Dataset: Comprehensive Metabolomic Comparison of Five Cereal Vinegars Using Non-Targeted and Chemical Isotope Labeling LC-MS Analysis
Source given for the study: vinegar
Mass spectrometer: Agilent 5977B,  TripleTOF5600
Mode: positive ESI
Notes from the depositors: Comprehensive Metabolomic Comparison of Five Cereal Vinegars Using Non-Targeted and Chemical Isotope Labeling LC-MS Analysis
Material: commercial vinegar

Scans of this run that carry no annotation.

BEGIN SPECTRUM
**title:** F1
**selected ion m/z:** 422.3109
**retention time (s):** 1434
279.230|100
261.219|44
297.251|35
369.247|19
243.212|15
297.226|15
109.103|12
67.053|10
95.086|10
81.073|8
147.116|7
123.115|7
81.066|6
93.069|6
107.082|6
161.137|6
209.147|6
133.097|5
127.107|5
141.123|5
97.061|4
149.132|4
315.261|4
137.136|4
131.088|4
121.098|4
195.138|3
END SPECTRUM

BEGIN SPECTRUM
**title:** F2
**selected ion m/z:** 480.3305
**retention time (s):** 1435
480.329|100
426.299|57
166.086|35
67.055|15
121.067|10
END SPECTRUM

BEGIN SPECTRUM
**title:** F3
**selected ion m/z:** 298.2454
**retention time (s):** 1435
266.017|100
249.984|81
282.058|77
282.044|48
207.018|31
252.160|27
73.049|27
208.027|21
191.998|16
190.995|16
250.005|14
179.997|11
221.959|8
77.042|8
192.013|4
END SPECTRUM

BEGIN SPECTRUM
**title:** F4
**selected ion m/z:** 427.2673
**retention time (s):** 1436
427.267|100
355.245|38
337.235|35
355.268|11
227.038|2
201.009|2
END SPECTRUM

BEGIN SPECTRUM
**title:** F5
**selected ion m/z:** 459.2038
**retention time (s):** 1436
387.182|100
369.174|56
333.163|23
351.171|22
351.154|15
86.094|14
245.035|6
227.033|5
END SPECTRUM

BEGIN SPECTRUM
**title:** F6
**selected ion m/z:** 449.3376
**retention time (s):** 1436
449.338|100
431.322|72
344.265|19
411.231|15
377.221|11
67.057|10
431.345|8
142.118|4
END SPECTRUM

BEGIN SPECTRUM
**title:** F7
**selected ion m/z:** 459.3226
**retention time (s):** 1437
387.176|100
369.170|62
351.169|52
351.154|21
349.152|21
387.206|8
333.150|7
267.074|7
237.161|6
227.035|6
163.022|5
333.133|5
81.071|5
281.085|5
239.024|4
161.004|3
END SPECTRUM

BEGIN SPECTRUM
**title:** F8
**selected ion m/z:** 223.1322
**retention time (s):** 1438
207.032|100
191.001|79
133.015|11
162.968|10
164.985|9
189.022|8
160.953|7
167.074|5
175.976|5
118.999|4
149.021|4
73.050|4
END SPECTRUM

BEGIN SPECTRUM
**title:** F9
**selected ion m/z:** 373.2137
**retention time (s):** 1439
268.997|100
357.070|52
252.965|46
73.049|30
267.003|30
283.048|27
250.980|15
270.977|14
75.045|12
251.969|12
250.964|11
207.000|10
268.003|10
214.123|9
283.063|8
265.024|7
224.930|7
281.051|7
192.987|6
250.999|6
207.029|6
335.175|5
209.027|5
248.983|5
287.010|4
180.962|4
143.082|4
214.913|3
END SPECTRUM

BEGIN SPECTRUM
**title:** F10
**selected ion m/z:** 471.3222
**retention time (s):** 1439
471.324|100
291.280|35
411.252|27
137.128|23
257.169|16
219.089|5
END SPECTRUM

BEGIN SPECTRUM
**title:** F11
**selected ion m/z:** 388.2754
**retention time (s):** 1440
267.000|100
355.071|91
250.967|35
73.049|26
281.048|18
371.098|16
248.991|12
265.022|12
129.054|9
268.980|6
111.045|6
178.966|5
339.043|5
285.017|4
147.065|4
207.031|4
205.014|3
222.943|3
END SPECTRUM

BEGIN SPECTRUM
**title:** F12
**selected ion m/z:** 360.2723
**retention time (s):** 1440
360.274|100
343.250|76
202.094|68
148.080|53
184.088|48
146.063|42
201.091|42
343.284|38
147.080|35
272.175|34
176.081|27
343.235|27
254.167|23
216.150|22
146.073|21
117.069|21
174.096|19
160.082|19
144.053|18
200.085|17
342.232|16
187.106|16
170.073|15
155.087|15
141.075|14
131.085|13
129.065|13
127.059|13
END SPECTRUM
